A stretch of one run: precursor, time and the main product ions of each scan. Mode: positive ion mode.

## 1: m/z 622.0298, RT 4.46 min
Product m/z,height
133.0832,0.04
175.1410,0.03
204.9708,0.03
226.2485,0.02
227.9272,0.07
228.9082,0.03
270.9192,0.03
290.9264,0.03
309.2578,0.05
311.9492,0.03
325.1150,0.16
331.9561,0.03
332.9383,0.05
355.2591,0.04
393.9683,0.03
413.2990,0.03
413.9620,0.03
430.3047,0.03
431.3080,0.03
448.3037,0.20
452.2514,0.03
476.0006,0.03
477.9912,0.04
540.0051,0.09
601.3433,0.02
602.3412,0.03
619.2188,0.03
622.0293,1.00

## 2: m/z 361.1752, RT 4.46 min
Product m/z,height
85.0315,0.14
89.0577,0.26
101.0202,0.29
124.0770,0.13
173.0860,0.16
186.0913,0.14
189.1003,0.18
190.9593,0.16
191.0548,0.13
191.0829,0.69
199.0850,0.13
200.1066,0.14
213.0452,0.20
216.1049,0.35
226.1037,0.14
227.1053,0.14
231.1157,0.27
232.1204,0.15
271.1109,0.16
276.9500,0.17
285.1267,0.28
299.1331,0.33
315.1337,0.15
321.1680,0.15
337.2023,0.21
343.1704,0.41
359.1022,0.17
361.1776,1.00

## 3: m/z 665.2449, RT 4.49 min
Product m/z,height
156.0871,0.08
162.0792,0.13
176.0589,0.09
178.0942,0.07
187.0830,0.10
188.0708,0.85
189.0741,0.12
242.0921,0.09
243.1143,0.11
255.1085,0.07
269.0905,0.13
281.0935,0.10
291.0949,0.15
315.1343,1.00
316.1040,0.24
316.1386,0.36
333.1068,0.38
334.1087,0.10
443.1570,0.09
461.1575,0.16
497.2122,0.08
529.2089,0.08
581.2043,0.09
586.3550,0.08
593.3624,0.07
610.4041,0.08
629.2156,0.12
647.2426,0.09

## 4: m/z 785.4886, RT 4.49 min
Product m/z,height
172.1161,0.07
201.1233,0.11
209.0808,0.08
218.9379,0.09
229.1228,0.12
265.1263,0.07
268.1205,0.06
285.1227,0.07
358.1646,0.10
365.1574,0.07
375.8033,0.09
376.9004,0.07
468.3171,0.06
510.5892,0.07
531.1971,0.06
599.4626,0.08
634.8646,0.08
647.2943,0.10
653.1710,0.06
654.3382,0.07
673.2188,0.07
673.8499,0.12
682.1902,0.07
695.9791,0.10
734.2661,0.08
782.5290,0.08
783.3127,0.08
785.4844,1.00

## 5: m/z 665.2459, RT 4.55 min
Product m/z,height
98.0645,0.11
117.0589,0.13
188.0704,0.39
205.0984,0.13
230.1062,0.10
232.0876,0.23
233.0886,0.32
256.8195,0.11
269.0876,0.14
270.1028,0.11
275.1241,0.14
282.1188,0.12
315.1273,0.57
316.1344,0.24
322.1126,0.10
333.1095,1.00
401.2285,0.11
409.2778,0.12
419.1919,0.10
437.0054,0.11
443.0910,0.15
443.1416,0.27
461.1534,0.12
528.2024,0.12
529.2078,0.11
632.2515,0.12
647.2444,0.13
665.2419,0.19

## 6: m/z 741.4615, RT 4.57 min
Product m/z,height
81.0330,0.15
85.0639,0.17
89.0579,0.20
125.0646,0.19
134.9240,0.16
168.0617,0.15
186.1216,0.12
194.9270,0.12
227.1001,0.23
229.1928,0.11
295.1254,0.15
299.1367,0.23
304.0141,0.11
311.0121,0.14
348.0940,0.12
376.1602,0.11
401.1011,0.12
434.2359,0.14
466.2190,0.12
477.1567,0.11
478.1170,0.11
591.8767,0.14
666.0023,0.12
667.2017,0.13
735.1581,0.15
739.3442,0.12
739.4578,0.57
741.4644,1.00

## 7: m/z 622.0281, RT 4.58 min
Product m/z,height
126.9911,0.03
192.9494,0.03
206.9760,0.03
226.9157,0.03
227.9265,0.04
227.9895,0.05
243.9461,0.04
289.9445,0.03
290.9263,0.03
292.9177,0.03
308.0886,0.03
311.9486,0.03
313.9460,0.03
325.1127,0.16
334.9268,0.03
349.9704,0.04
393.9539,0.03
394.9811,0.03
413.9742,0.03
455.9858,0.03
456.9109,0.03
475.9950,0.04
477.9886,0.03
540.0115,0.05
546.6581,0.03
619.3603,0.06
620.3582,0.03
622.0291,1.00

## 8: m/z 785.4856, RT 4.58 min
Product m/z,height
104.1052,0.10
111.0107,0.08
120.0809,0.10
195.9913,0.08
196.1132,0.14
196.9405,0.14
299.1369,0.09
304.9082,0.10
308.9694,0.08
345.1444,0.09
346.1491,0.09
377.1076,0.08
397.1718,0.08
410.2829,0.07
419.0675,0.10
431.3196,0.09
448.1646,0.08
516.9149,0.09
551.0205,0.07
608.4342,0.08
622.6001,0.09
639.1813,0.08
666.1598,0.07
668.1050,0.08
750.2338,0.10
782.4636,0.09
783.4716,0.29
785.4849,1.00

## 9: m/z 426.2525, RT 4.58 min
Product m/z,height
89.0574,1.00
131.0855,0.66
133.0850,0.63
134.8981,0.48
139.0754,0.48
141.0169,0.45
149.0584,0.60
157.0829,0.45
177.0837,0.47
177.1143,0.44
189.0692,0.48
204.1002,0.44
206.1151,0.53
218.9836,0.52
241.1245,0.56
256.1726,0.52
285.1187,0.51
335.1331,0.51
338.0650,0.53
338.9614,0.44
357.2333,0.47
364.1144,0.68
366.1039,0.48
369.2116,0.52
386.8866,0.66
409.1259,0.45
415.2528,0.60
424.2310,0.47

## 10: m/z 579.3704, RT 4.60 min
Product m/z,height
86.0541,0.13
97.0667,0.11
145.1455,0.08
153.0181,0.10
155.0996,0.09
159.0363,0.08
164.1873,0.09
184.0737,1.00
203.1472,0.07
213.0806,0.07
216.0494,0.09
237.1063,0.07
263.0559,0.07
265.0982,0.13
299.1372,0.07
347.3170,0.07
359.1538,0.09
377.1675,0.08
379.1628,0.08
388.2643,0.09
401.2360,0.10
457.0849,0.07
472.8223,0.07
480.9310,0.07
541.3182,0.16
558.3186,0.20
576.3206,0.17
579.3673,0.88

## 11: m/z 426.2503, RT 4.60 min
Product m/z,height
89.0588,0.17
103.0756,0.18
104.1044,0.12
133.0621,0.11
133.0848,0.24
135.0006,0.15
147.1007,0.21
165.0942,0.12
171.1006,0.12
177.1130,0.15
191.1349,0.13
202.9592,0.11
218.0376,0.11
220.1466,0.11
235.1357,0.20
251.0754,0.16
300.2005,0.12
305.1096,0.18
319.0974,0.11
319.1676,0.11
333.0741,0.11
338.2077,0.11
339.2199,0.16
375.7288,0.13
386.9595,0.11
387.2025,0.11
400.9387,0.12
426.2527,1.00

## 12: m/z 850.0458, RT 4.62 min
Product m/z,height
104.1069,0.08
115.0376,0.08
177.1150,0.10
180.0603,0.09
222.8838,0.08
228.9075,0.09
247.9338,0.07
288.1143,0.08
289.9980,0.09
308.1649,0.08
348.9804,0.10
355.2314,0.08
364.0603,0.09
441.1124,0.09
469.3224,0.08
483.1110,0.09
535.1135,0.08
667.1030,0.08
792.4572,0.09
802.6423,0.08
808.0027,1.00
808.3768,0.08
808.9900,0.12
841.4360,0.09
845.2161,0.13
846.3006,0.08
848.1262,0.08
850.0397,0.23

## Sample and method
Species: Homo sapiens
Instrument: maXis 4G
Study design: Blood plasma from a twin cohort with healthy individuals and patients with liver cirrhosis (NAFLD), plus mouse samples from germ-free and specific-pathogen-free animals, profiled by untargeted LC-MS metabolomics. The design supports comparing cirrhosis with healthy plasma.
Preparation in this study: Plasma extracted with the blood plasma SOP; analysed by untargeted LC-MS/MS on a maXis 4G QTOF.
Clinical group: liver cirrhosis
Material: blood plasma
Data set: Nobel twin study blood plasma
